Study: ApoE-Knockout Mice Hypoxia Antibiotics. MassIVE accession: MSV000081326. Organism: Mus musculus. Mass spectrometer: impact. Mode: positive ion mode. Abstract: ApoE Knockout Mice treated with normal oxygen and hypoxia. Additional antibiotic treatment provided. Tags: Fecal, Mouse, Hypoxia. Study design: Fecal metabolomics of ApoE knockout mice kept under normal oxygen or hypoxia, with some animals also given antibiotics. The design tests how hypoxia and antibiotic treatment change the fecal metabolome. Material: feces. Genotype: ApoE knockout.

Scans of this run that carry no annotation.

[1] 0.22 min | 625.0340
{"peakList": [[622.0283,100],[623.0309,36],[540.0052,17],[477.9894,7],[558.0168,5],[541.0069,5],[393.9695,5],[475.9936,5],[331.9547,4],[455.9868,3],[415.9733,2],[413.9754,2],[289.9452,2],[351.9595,2],[457.9858,2]]}

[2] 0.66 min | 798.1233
{"peakList": [[160.0762,100],[622.0294,17],[161.0789,14],[177.1049,11],[132.0797,7],[621.8862,6],[623.0372,4],[146.0654,4],[628.6856,3],[131.0729,3],[486.0237,3],[151.0898,3],[705.9558,3],[437.3645,3],[399.9771,3],[496.4751,3],[503.2335,3],[240.0942,3],[700.2679,3],[133.0733,3],[201.0604,3],[613.9536,3]]}

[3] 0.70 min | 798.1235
{"peakList": [[160.0761,100],[622.0305,18],[177.1022,18],[161.0833,14],[641.0134,6],[608.0272,6],[178.1128,5],[598.0709,5],[503.0771,5],[510.0150,5],[562.5288,5],[603.5425,5],[367.4556,5],[393.1959,5],[756.1445,5],[305.0063,5],[377.1071,5],[405.7727,5],[515.1095,5],[494.6709,5],[663.7328,5],[676.0820,5]]}

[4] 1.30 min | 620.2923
{"peakList": [[540.0061,100],[477.9887,38],[558.0156,33],[393.9700,28],[475.9944,27],[455.9888,24],[413.9774,19],[415.9724,17],[331.9538,16],[541.0104,10],[289.9424,9],[269.9385,9],[351.9618,8],[457.9849,7],[353.9558,7],[329.9570,7],[290.9263,7],[287.9489,7],[332.9395,6],[125.9931,5],[391.9754,5],[395.9660,5]]}

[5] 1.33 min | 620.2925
{"peakList": [[540.0054,100],[477.9893,46],[558.0171,31],[393.9694,25],[455.9876,23],[475.9956,22],[413.9769,17],[415.9720,14],[331.9544,11],[541.0097,11],[351.9606,10],[289.9431,10],[457.9813,8],[269.9371,8],[287.9472,6],[291.9380,6],[329.9594,6],[349.9651,6],[125.9927,6],[373.9676,6],[478.9871,6],[333.9480,5]]}

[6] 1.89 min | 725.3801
{"peakList": [[205.1179,100],[243.1702,95],[187.1451,76],[271.1653,63],[215.1401,50],[475.2770,46],[419.2505,45],[284.1190,25],[476.2758,24],[229.1535,23],[211.1426,23],[302.1696,23],[244.1746,20],[513.3060,16],[358.1909,15],[297.1820,14],[159.1152,13],[239.1384,13],[130.0881,13],[272.1680,13],[284.1580,13],[401.2389,13]]}

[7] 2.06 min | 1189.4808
{"peakList": [[462.2670,100],[480.2764,72],[498.2873,60],[478.2618,25],[463.2696,24],[481.2794,20],[499.2905,16],[514.2828,16],[516.2967,14],[1031.5858,12],[337.2523,12],[1013.5757,11],[496.2711,10],[460.2505,9],[1111.5422,8],[1029.5692,8],[479.2639,8],[1032.5903,7],[464.2667,6],[1014.5794,6],[482.2786,5],[515.2856,5]]}

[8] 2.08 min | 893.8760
{"peakList": [[462.2667,100],[480.2764,35],[463.2697,28],[498.2876,24],[337.2522,17],[481.2788,11],[464.2680,8],[499.2902,6],[338.2552,6],[319.2415,4],[478.2603,4],[516.2971,4],[482.2800,3],[208.0651,3],[126.0223,3],[227.1438,3],[460.2509,2]]}

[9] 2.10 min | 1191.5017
{"peakList": [[462.2670,100],[480.2769,73],[498.2876,64],[463.2693,32],[481.2794,21],[516.2981,17],[499.2896,16],[1013.5768,15],[337.2517,12],[1031.5872,11],[464.2685,8],[1111.5433,7],[1014.5798,7],[1032.5890,7],[500.2878,7],[517.3022,5],[1033.5875,5],[482.2802,5],[1112.5461,4],[338.2560,4],[1093.5315,4],[995.5666,3]]}

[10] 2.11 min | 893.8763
{"peakList": [[462.2667,100],[480.2764,47],[463.2682,30],[337.2527,24],[498.2878,23],[481.2794,15],[464.2672,10],[499.2903,9],[338.2548,9],[126.0212,6],[319.2425,6],[516.2986,5],[227.1423,4],[500.2863,4],[208.0623,4],[482.2781,4],[478.2582,2],[352.1586,2],[320.2442,2],[460.2504,2]]}

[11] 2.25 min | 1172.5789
{"peakList": [[591.3158,100],[593.3303,73],[592.3198,37],[594.3350,24],[462.2652,12],[480.2773,10],[595.3445,10],[343.1642,10],[498.2859,8],[464.2799,6],[344.1704,4],[468.2465,4],[467.2410,4],[469.2536,4],[463.2670,3],[482.2877,3],[481.2817,2],[478.2618,2],[592.2137,2],[465.2850,2]]}

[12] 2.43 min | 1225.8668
{"peakList": [[373.2745,100],[355.2641,69],[374.2775,24],[391.2843,18],[356.2670,16],[817.5799,7],[392.2868,5],[337.2528,4],[409.2941,4],[818.5830,3],[375.2795,3]]}

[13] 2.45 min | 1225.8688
{"peakList": [[373.2743,100],[355.2639,58],[374.2770,23],[391.2838,15],[356.2669,13],[817.5791,5],[337.2522,4],[392.2865,4],[375.2798,3],[818.5818,3],[409.2933,2]]}

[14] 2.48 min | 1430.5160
{"peakList": [[373.2734,100],[355.2626,47],[374.2765,33],[391.2843,20],[817.5792,13],[356.2661,13],[818.5843,9],[392.2874,5],[337.2511,5],[819.5880,4],[375.2794,4],[357.2679,3]]}

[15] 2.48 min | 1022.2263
{"peakList": [[355.2630,100],[373.2730,98],[374.2767,31],[356.2662,22],[337.2518,16],[462.2650,15],[498.2868,14],[391.2816,13],[516.2997,10],[480.2743,8],[533.3217,8],[613.2841,8],[499.2934,8],[392.2875,7],[357.2703,6],[481.2807,6],[213.1658,5],[536.2617,5],[463.2679,4],[338.2550,4],[500.2901,4],[517.3004,4]]}

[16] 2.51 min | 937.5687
{"peakList": [[413.3036,100],[373.2726,76],[355.2626,64],[414.3083,44],[415.3141,30],[374.2771,27],[356.2606,19],[391.2856,17],[411.2976,17],[395.2963,16],[337.2519,14],[416.3178,13],[119.0833,11],[397.3035,10],[161.1381,10],[392.2750,10],[431.3203,10],[353.2124,10],[532.3582,9],[381.3065,9],[399.3273,9],[215.1734,9]]}

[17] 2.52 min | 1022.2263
{"peakList": [[373.2743,100],[355.2639,74],[391.2843,56],[374.2770,23],[356.2666,16],[392.2874,15],[337.2530,7],[817.5792,4],[375.2797,4],[159.1177,3],[393.2894,3],[357.2698,3],[338.2553,2]]}

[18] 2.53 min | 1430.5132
{"peakList": [[373.2735,100],[391.2838,90],[355.2629,45],[374.2766,27],[392.2874,24],[817.5791,24],[356.2671,14],[818.5825,13],[375.2802,6],[393.2910,5],[337.2523,4],[819.5850,4],[357.2711,2]]}

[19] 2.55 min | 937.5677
{"peakList": [[413.3043,100],[414.3083,30],[355.2616,23],[373.2722,19],[395.2944,16],[415.3190,15],[431.3157,5],[397.3068,5],[411.2850,4],[391.2826,4],[396.2963,4],[356.2685,3],[374.2763,3],[197.0808,3],[377.2834,2],[416.3239,2]]}

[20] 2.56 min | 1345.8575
{"peakList": [[413.3052,100],[373.2733,59],[415.3189,35],[355.2620,34],[414.3094,33],[391.2847,31],[431.3152,22],[395.2944,13],[397.3108,12],[374.2773,11],[409.2941,9],[841.6223,9],[432.3164,9],[433.3290,8],[356.2652,7],[416.3224,7],[392.2881,6],[357.2734,5],[396.2969,5],[529.2900,5],[337.2510,4],[405.2575,3]]}

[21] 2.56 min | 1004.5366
{"peakList": [[462.2668,100],[480.2763,51],[498.2864,31],[463.2695,24],[337.2534,14],[481.2774,12],[464.2759,11],[499.2876,10],[413.3032,8],[482.2797,7],[319.2422,6],[415.3216,5],[373.2712,5],[516.2999,5],[299.1388,4],[478.2623,4],[338.2566,4],[500.2841,4],[479.2583,3],[517.3177,3],[465.2800,3],[208.0628,3]]}

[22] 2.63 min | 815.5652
{"peakList": [[355.2634,100],[373.2734,65],[389.2683,24],[353.2474,23],[356.2663,20],[371.2579,19],[374.2766,14],[407.2784,14],[337.2525,12],[335.2360,8],[390.2714,7],[391.2823,7],[354.2498,6],[159.1174,5],[343.2619,5],[372.2613,4],[408.2814,4],[338.2562,4],[161.1335,4],[147.1179,3],[195.1388,3],[145.1008,3]]}

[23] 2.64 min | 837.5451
{"peakList": [[429.2605,100],[431.2751,43],[430.2642,30],[432.2782,13],[355.2637,8],[373.2727,7],[447.2701,6],[356.2671,5],[374.2752,4],[449.2852,2]]}

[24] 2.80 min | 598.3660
{"peakList": [[180.1029,100],[181.1059,24],[303.1702,11],[304.1736,6],[124.0761,3],[345.1775,3],[182.1081,3],[305.1799,3],[470.2634,2]]}

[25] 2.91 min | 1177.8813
{"peakList": [[357.2790,100],[358.2822,31],[375.2885,21],[339.2669,7],[376.2922,6],[215.1762,4],[359.2863,4],[373.2736,4],[355.2611,3],[243.2104,3],[371.2602,3],[353.2403,3],[372.2583,3],[340.2691,3],[181.1235,2],[415.2830,2],[303.1664,2],[149.1349,2],[393.3018,2]]}

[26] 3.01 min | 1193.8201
{"peakList": [[413.2666,100],[414.2686,25],[411.2518,14],[803.5389,7],[415.2718,5],[804.5442,4],[412.2524,3],[431.2798,2],[802.5205,2],[801.5261,2]]}

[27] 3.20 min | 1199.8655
{"peakList": [[415.2823,100],[416.2849,22],[433.2925,16],[807.5726,13],[808.5743,6],[434.2954,4],[417.2877,3],[413.2656,2]]}

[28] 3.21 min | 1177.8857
{"peakList": [[357.2804,100],[358.2836,71],[375.2902,50],[785.5917,28],[786.5952,18],[339.2693,15],[376.2929,11],[359.2858,6],[767.5801,5],[357.9009,4],[393.2999,4],[787.5969,4],[340.2712,3],[768.5829,3],[358.2473,2],[195.1392,2]]}

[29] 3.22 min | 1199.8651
{"peakList": [[415.2823,100],[416.2856,25],[433.2922,20],[807.5720,15],[808.5747,8],[434.2951,5],[417.2875,3],[809.5760,2],[413.2657,2]]}

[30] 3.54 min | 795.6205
{"peakList": [[496.3388,100],[184.0744,80],[104.1068,27],[497.3426,26],[478.3293,10],[498.3443,6],[185.0776,4],[479.3319,4],[258.1107,3],[313.2729,2]]}

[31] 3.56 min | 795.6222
{"peakList": [[496.3383,100],[184.0739,79],[104.1070,29],[497.3423,27],[478.3295,11],[498.3453,8],[185.0773,5],[479.3328,3],[86.0945,2],[313.2726,2],[105.1116,2]]}

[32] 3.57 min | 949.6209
{"peakList": [[496.3393,100],[184.0743,34],[497.3416,27],[104.1069,14],[478.3239,6],[518.3185,6],[498.3443,5],[185.0770,5],[258.1051,3],[459.2509,3],[313.2720,3],[479.3239,3],[459.1850,2]]}

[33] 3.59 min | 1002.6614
{"peakList": [[496.3394,100],[518.3205,65],[184.0747,37],[104.1071,28],[519.3239,22],[459.2483,22],[497.3415,21],[991.6696,14],[992.6703,8],[498.3450,7],[478.3282,7],[460.2550,7],[510.3555,4],[520.3277,4],[105.1110,3],[508.3359,3],[993.6780,3],[599.4391,2],[600.4484,2]]}

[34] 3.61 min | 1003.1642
{"peakList": [[496.3395,100],[518.3204,73],[104.1066,41],[184.0741,33],[459.2476,31],[497.3411,25],[519.3226,23],[991.6661,16],[992.6791,8],[478.3268,7],[498.3432,5],[460.2509,5],[510.3578,5],[520.3334,5],[185.0795,4],[508.3409,3],[599.4329,3],[993.6722,3],[461.2560,3],[479.3306,2],[499.3474,2],[313.2790,2]]}

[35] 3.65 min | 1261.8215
{"peakList": [[518.3222,100],[519.3253,42],[1013.6584,32],[104.1073,32],[496.3409,27],[1014.6559,21],[459.2471,20],[184.0723,13],[497.3433,8],[460.2459,8],[1039.6681,8],[599.4407,7],[519.2625,7],[1013.5720,7],[105.1102,6],[1015.6614,6],[520.3113,5],[510.3526,5],[544.3248,5],[1011.6351,5],[1259.8572,5],[991.6760,5]]}

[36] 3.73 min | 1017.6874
{"peakList": [[496.3396,100],[522.3538,79],[184.0738,77],[104.1075,37],[518.3211,34],[497.3428,30],[1017.6837,23],[523.3586,20],[519.3229,19],[459.2469,14],[460.2516,8],[478.3294,8],[1014.6583,6],[504.3433,5],[498.3445,4],[520.3289,4],[185.0747,4],[544.3364,4],[1013.6436,4],[461.2580,4],[524.3662,3],[505.3456,3]]}

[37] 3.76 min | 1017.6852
{"peakList": [[522.3541,100],[496.3388,88],[184.0747,71],[104.1069,35],[497.3432,30],[523.3566,22],[1017.6832,22],[518.3215,15],[544.3331,11],[459.2489,10],[504.3492,9],[524.3652,8],[485.2626,8],[185.0755,6],[519.3239,6],[478.3254,6],[460.2498,6],[258.1121,6],[498.3478,6],[510.3540,5],[479.3350,4],[545.3504,3]]}

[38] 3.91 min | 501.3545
{"peakList": [[501.3542,100],[184.0734,30],[186.0755,10],[444.2678,9],[499.3723,9],[331.2766,9],[277.1810,9],[327.2973,8],[443.2446,7],[261.1520,7],[499.3325,7],[105.1115,6],[112.1066,6],[155.0095,6],[163.1516,6],[185.0767,6],[272.1670,6],[119.0871,6],[128.0651,6],[319.2437,6],[176.9721,6],[218.1582,6]]}

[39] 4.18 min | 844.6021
{"peakList": [[546.3524,100],[487.2787,81],[104.1077,39],[547.3544,29],[488.2826,18],[146.9833,12],[548.3550,9],[341.3053,7],[469.8040,4],[489.2830,3],[105.1083,3],[86.0961,3],[184.0729,3],[342.3011,3],[546.2214,2],[299.6737,2],[549.3655,2],[164.9921,2]]}

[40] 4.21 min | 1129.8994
{"peakList": [[359.2945,100],[360.2979,24],[341.2845,15],[323.2739,6],[195.1387,6],[342.2886,4],[223.1693,4],[177.1649,4],[169.1228,4],[249.1848,4],[245.2271,3],[135.1166,3],[149.1339,3],[361.2995,3],[209.1546,3],[191.1801,3],[263.1997,3],[137.1333,3],[235.1689,3],[163.1500,3],[237.1860,3],[277.2172,2]]}

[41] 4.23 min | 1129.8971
{"peakList": [[359.2941,100],[360.2976,25],[341.2834,19],[323.2729,7],[149.1325,6],[361.3012,6],[245.2272,6],[263.2013,6],[223.1704,5],[249.1858,5],[342.2887,5],[195.1393,5],[169.1241,5],[209.1547,4],[191.1794,4],[546.3430,4],[163.1486,4],[277.2183,3],[205.1937,3],[753.6031,3],[177.1659,3],[151.1488,3]]}

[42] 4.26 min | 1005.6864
{"peakList": [[524.3704,100],[184.0747,29],[525.3728,26],[104.1070,14],[526.3781,7],[506.3595,6],[546.3535,5],[258.1100,2]]}

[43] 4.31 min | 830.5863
{"peakList": [[546.3521,100],[487.2796,81],[104.1072,41],[547.3541,30],[488.2808,20],[146.9819,6],[548.3535,5],[341.3051,5],[105.1128,4],[184.0747,4],[489.2781,3],[547.2678,2],[488.2072,2],[487.7139,2]]}

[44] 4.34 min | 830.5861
{"peakList": [[546.3516,100],[487.2791,91],[104.1072,36],[547.3527,32],[488.2821,24],[548.3561,8],[146.9818,7],[184.0739,6],[105.1110,5],[86.0952,4],[341.3078,4],[489.2910,4],[217.1564,3],[652.6500,3],[314.1301,3],[546.2592,3],[487.6544,2],[489.2123,2],[187.1002,2],[248.8056,2],[485.3308,2],[522.1938,2]]}

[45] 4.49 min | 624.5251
{"peakList": [[323.2563,100],[622.0285,25],[324.2592,18],[540.0056,3],[325.2616,2]]}

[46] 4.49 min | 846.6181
{"peakList": [[546.3519,100],[487.2784,65],[104.1071,32],[547.3557,31],[488.2835,19],[548.3571,6],[146.9821,5],[489.2874,4],[86.0963,4],[341.3041,2]]}

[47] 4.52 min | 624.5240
{"peakList": [[323.2560,100],[622.0286,61],[324.2591,20],[540.0045,8],[477.9900,3],[325.2608,3],[558.0173,3],[475.9961,2],[393.9699,2],[413.9774,2]]}

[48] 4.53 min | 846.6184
{"peakList": [[546.3524,100],[487.2790,68],[104.1073,29],[547.3546,23],[488.2810,17],[548.3580,5],[146.9812,4],[489.2852,3],[341.3028,2]]}

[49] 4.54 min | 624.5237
{"peakList": [[622.0288,100],[323.2557,86],[324.2588,20],[540.0053,15],[477.9892,6],[558.0164,6],[325.2612,3],[393.9711,3],[475.9944,3],[331.9536,2],[351.9612,2],[455.9866,2]]}

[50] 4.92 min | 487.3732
{"peakList": [[487.3712,100],[197.0833,11],[86.9927,7],[469.1960,7],[173.0993,7],[311.1584,7],[485.3658,7],[118.0686,7],[144.0796,7],[323.2448,7],[469.3513,6],[166.0899,6],[216.1144,6],[325.2780,6],[377.2662,6],[95.0773,6],[146.0800,6],[445.0868,6],[187.0730,6],[125.0053,5],[188.0724,5],[174.1410,5]]}

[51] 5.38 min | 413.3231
{"peakList": [[413.3213,100],[133.0347,15],[140.0683,14],[144.1012,12],[354.0898,10],[123.1188,10],[84.0298,9],[85.0295,9],[144.1275,8],[151.0656,8],[266.1315,8],[138.0535,7],[149.1041,7],[187.1479,7],[218.1538,7],[311.3151,7],[292.2980,6],[150.0567,6],[160.0756,6],[353.2682,5]]}

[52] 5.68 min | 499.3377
{"peakList": [[499.3406,100],[184.0732,29],[104.1031,10],[496.3398,9],[125.0001,9],[478.3372,7],[172.0424,6],[307.2610,6],[481.3285,6],[173.1517,5],[183.0799,5],[83.0488,5],[226.2603,5],[263.0735,5],[396.4291,5],[84.0134,5],[139.0755,5],[244.1945,5],[287.2071,5],[305.2746,5],[438.2985,5],[457.0129,5]]}

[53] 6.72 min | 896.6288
{"peakList": [[554.5125,100],[282.2787,80],[572.5220,66],[555.5179,40],[573.5312,39],[264.2682,33],[536.4982,23],[265.2527,21],[300.2883,18],[283.2831,13],[301.2943,13],[272.2544,12],[252.2685,11],[518.4833,11],[537.5146,11],[556.5251,9],[266.2647,8],[572.4419,8],[314.2650,7],[506.4933,6],[574.5323,6],[555.4526,6]]}

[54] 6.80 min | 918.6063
{"peakList": [[918.6118,100],[823.4266,7],[213.1678,7],[377.1464,7],[201.1132,6]]}

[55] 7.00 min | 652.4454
{"peakList": [[218.1547,100],[435.3000,96],[436.3020,41],[184.0742,31],[219.1593,16],[264.2692,7],[437.3034,7],[258.1846,4],[298.2225,4],[220.1676,4],[282.2819,3],[190.0984,3],[176.1074,3],[178.1214,3],[252.2697,3],[203.1423,3],[185.0726,2],[218.1034,2],[283.2608,2],[476.4750,2],[362.2944,2],[436.2261,2]]}

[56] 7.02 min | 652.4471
{"peakList": [[218.1549,100],[435.3004,78],[436.3026,32],[184.0731,28],[219.1593,13],[437.2988,7],[264.2703,7],[178.1283,5],[282.2821,4],[218.1054,3],[218.0566,3],[278.3041,3],[380.2697,3],[650.4358,3],[190.1249,3],[203.0477,3],[275.8473,3],[124.9977,3],[288.1324,3],[250.2522,3],[203.1783,3],[281.1678,3]]}

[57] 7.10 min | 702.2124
{"peakList": [[355.0708,100],[299.0628,63],[223.0645,54],[359.0286,45],[371.1008,32],[356.0706,31],[285.0097,29],[167.0555,28],[357.0690,27],[225.0447,26],[184.0738,22],[429.0883,19],[360.0294,17],[300.0659,17],[341.0201,16],[281.0498,14],[301.0584,14],[224.0647,14],[373.0811,13],[372.1025,11],[303.0220,11],[250.2541,11]]}

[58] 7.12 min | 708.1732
{"peakList": [[184.0744,100],[357.0676,13],[708.1700,12],[358.0680,11],[356.0739,9],[227.0428,8],[287.0104,8],[371.0971,7],[302.0616,7],[363.0136,7],[359.0671,7],[496.2719,7],[706.5423,7],[286.0127,7],[301.0622,7],[359.0177,6],[495.2574,6],[341.0005,5],[86.0971,5],[167.0544,5],[223.0631,5],[124.0786,5]]}

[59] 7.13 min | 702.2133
{"peakList": [[355.0683,100],[223.0652,80],[299.0610,72],[359.0283,63],[184.0750,55],[285.0083,54],[225.0457,34],[250.2523,33],[300.0660,33],[371.0973,32],[356.0742,30],[251.2560,27],[281.0549,27],[303.0210,25],[297.0837,24],[267.0005,23],[373.0818,23],[357.0679,23],[268.2600,21],[360.0282,21],[238.2501,20],[430.0806,20]]}

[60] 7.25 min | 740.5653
{"peakList": [[740.5656,100],[184.0749,24],[738.5399,12],[117.0990,8],[560.4977,8],[177.1216,7],[173.0809,7],[159.1223,6],[549.8448,6],[577.4958,6],[653.2886,6],[135.1164,6],[389.2143,6],[217.1255,5],[95.0443,5],[145.1164,5],[146.9819,5],[263.2378,5],[352.2254,4],[528.3041,4],[291.2204,4],[390.2724,4]]}
